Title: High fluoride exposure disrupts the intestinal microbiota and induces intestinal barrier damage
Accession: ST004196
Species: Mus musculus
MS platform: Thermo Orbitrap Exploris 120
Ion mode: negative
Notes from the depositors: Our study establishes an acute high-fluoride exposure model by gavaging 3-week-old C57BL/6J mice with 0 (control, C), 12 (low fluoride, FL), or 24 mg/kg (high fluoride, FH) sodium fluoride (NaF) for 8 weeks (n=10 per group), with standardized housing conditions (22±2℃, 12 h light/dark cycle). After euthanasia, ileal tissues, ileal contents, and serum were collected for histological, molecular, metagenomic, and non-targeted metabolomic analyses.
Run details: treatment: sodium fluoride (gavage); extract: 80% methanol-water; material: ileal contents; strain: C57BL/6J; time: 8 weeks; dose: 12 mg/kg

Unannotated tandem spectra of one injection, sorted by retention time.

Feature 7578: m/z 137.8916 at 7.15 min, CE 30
dominant:
137.8914
minor:
136.8913,137.9191,138.0195,137.0237

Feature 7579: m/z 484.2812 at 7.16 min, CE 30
dominant:
100.9334,101.9335
intermediate:
102.9314
minor:
256.2361,438.2703,424.8989,197.0349,191.0017

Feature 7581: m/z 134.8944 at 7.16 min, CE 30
dominant:
134.8943
minor:
134.8661,134.9219

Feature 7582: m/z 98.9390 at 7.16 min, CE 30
dominant:
98.9389
minor:
97.9311,98.9064

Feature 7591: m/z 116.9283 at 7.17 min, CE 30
dominant:
116.9284
minor:
99.9256

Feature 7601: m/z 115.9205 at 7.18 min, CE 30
dominant:
115.9204
minor:
99.9256

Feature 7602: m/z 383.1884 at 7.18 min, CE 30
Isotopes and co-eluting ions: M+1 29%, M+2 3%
dominant:
337.3465,383.1886,336.3347,116.9283
intermediate:
339.1993,100.9335,84.9386

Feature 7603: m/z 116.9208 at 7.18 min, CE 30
dominant:
99.9256

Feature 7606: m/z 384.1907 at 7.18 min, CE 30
dominant:
337.3464,384.1895,338.3500
intermediate:
116.9283,340.2011,117.9283

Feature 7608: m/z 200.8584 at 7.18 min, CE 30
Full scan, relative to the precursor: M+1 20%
dominant:
200.8584,99.9256
minor:
137.9152,57.0508

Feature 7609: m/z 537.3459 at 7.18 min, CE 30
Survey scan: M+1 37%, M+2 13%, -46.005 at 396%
dominant:
433.2615,280.2641
intermediate:
100.9336,237.2212,263.2362,254.2476,281.2650,506.4921
minor:
470.4000,127.9237,406.7119,195.1720,76.8753,302.7956,162.8405

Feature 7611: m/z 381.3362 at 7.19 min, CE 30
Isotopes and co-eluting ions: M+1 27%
dominant:
381.3359
intermediate:
335.3312

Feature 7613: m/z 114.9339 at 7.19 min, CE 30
dominant:
114.9339
intermediate:
99.9256
minor:
97.9313,83.9317,73.9529

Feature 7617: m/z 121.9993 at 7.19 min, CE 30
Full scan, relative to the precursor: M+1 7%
dominant:
41.9985,121.9994
minor:
60.9450

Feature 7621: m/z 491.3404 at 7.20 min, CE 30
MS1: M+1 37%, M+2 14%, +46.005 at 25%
dominant:
433.2612
intermediate:
434.2636

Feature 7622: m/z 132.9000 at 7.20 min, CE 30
dominant:
115.9204,132.9001,100.9334
minor:
116.9203

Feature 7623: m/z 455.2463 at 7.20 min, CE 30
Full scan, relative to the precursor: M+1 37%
dominant:
100.9334
minor:
116.9285,437.2350,101.9334,409.2429,162.9712,318.7148,75.9730

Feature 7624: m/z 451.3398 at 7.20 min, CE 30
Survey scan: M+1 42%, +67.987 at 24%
dominant:
383.3513,381.3363,363.3257
intermediate:
87.0450
minor:
384.3527,337.3469,152.9953,255.2325,78.9590,382.3391,171.0064,378.2428,381.2732

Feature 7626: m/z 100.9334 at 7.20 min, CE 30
dominant:
100.9333
minor:
99.9257

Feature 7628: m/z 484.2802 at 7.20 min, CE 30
dominant:
100.9334,101.9335
minor:
256.2357,255.2315,484.2801,102.9313,466.2712,115.9207,438.2733

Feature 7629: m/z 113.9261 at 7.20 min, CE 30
dominant:
113.9260
minor:
97.9313,44.9981,46.0014,68.9957

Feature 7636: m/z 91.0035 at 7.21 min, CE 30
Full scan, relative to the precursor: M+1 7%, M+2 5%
dominant:
44.9981

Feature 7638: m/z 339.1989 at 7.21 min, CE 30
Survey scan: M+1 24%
dominant:
339.1980
minor:
163.1122,100.9336,75.0087,283.0439,119.0646

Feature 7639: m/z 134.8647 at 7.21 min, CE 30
dominant:
134.8943
minor:
134.8674,134.9217

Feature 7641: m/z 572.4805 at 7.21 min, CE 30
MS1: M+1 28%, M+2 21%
dominant:
100.9334,514.2804,116.9285,80.9650,522.3892,555.2181,465.3031,555.4429,152.9953,144.9235
intermediate:
128.0100,486.2630,505.2924,302.0401,529.2465,532.9628,424.6993,118.0396

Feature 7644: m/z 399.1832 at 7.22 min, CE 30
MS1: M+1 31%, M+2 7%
dominant:
100.9334
minor:
148.9197,331.2643,269.1991,101.9334,381.1718,342.7012,283.8859,117.0242,91.0319,51.0213

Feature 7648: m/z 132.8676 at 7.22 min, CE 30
dominant:
115.9204,100.9334
intermediate:
132.8677
minor:
116.9203

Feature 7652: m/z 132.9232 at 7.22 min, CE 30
dominant:
115.9204,132.9230,100.9334
minor:
116.9204

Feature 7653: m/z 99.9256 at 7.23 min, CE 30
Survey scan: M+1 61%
dominant:
99.9256
minor:
83.9314

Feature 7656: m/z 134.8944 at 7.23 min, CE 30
dominant:
134.8942
minor:
134.8673,134.9216

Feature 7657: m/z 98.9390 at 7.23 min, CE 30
dominant:
98.9389
minor:
97.9309,98.9067

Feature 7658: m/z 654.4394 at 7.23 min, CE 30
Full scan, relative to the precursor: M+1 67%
dominant:
116.9283
intermediate:
355.3196
minor:
100.9337,398.3604,114.9339,410.3617,117.9282,381.2749,236.9274,267.2309,383.3493,309.3185,608.5621,309.8035,206.9150,253.9250

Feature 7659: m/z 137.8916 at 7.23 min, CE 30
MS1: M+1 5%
dominant:
137.8914
minor:
47.0320,40.0375

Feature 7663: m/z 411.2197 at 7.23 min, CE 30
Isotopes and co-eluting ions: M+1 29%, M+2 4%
dominant:
116.9283,368.2328,117.9285,84.9387,100.9334,411.2211
intermediate:
350.2229,394.2115,99.9256,101.9336,85.9388,365.3785
minor:
100.9261,340.2358,263.0312,96.0987,366.3802

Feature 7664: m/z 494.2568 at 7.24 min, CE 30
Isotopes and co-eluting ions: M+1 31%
dominant:
116.9283,100.9334,437.2607,451.3244
intermediate:
55.0359,101.9335,84.9387,433.3164,152.9963,99.9259,477.3078,449.2505,436.2649,433.2528,212.9857
minor:
184.9901,117.9286,129.0555,411.2213,283.2630,79.9571,393.3165,96.9602,213.9896,82.0662,452.3256,428.3145,349.3327,212.0020,302.0453,185.9914,170.0470

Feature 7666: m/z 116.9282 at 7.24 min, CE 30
dominant:
116.9284
minor:
99.9256

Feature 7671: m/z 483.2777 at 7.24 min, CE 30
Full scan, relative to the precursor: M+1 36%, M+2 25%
dominant:
100.9333
intermediate:
255.2323
minor:
101.9335,115.9204,102.9312,483.2831,437.2722

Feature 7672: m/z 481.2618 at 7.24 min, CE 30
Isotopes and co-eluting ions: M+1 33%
dominant:
100.9334
intermediate:
98.9390
minor:
151.0762,116.9285,101.9333,115.9206,284.2658,435.2550

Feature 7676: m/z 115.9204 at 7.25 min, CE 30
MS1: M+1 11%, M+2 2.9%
dominant:
115.9204
minor:
99.9256

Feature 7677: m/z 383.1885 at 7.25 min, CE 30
dominant:
383.1884,337.3466,116.9283
intermediate:
339.1987,100.9332,84.9385,336.3351,321.1890
minor:
365.1754,99.9257
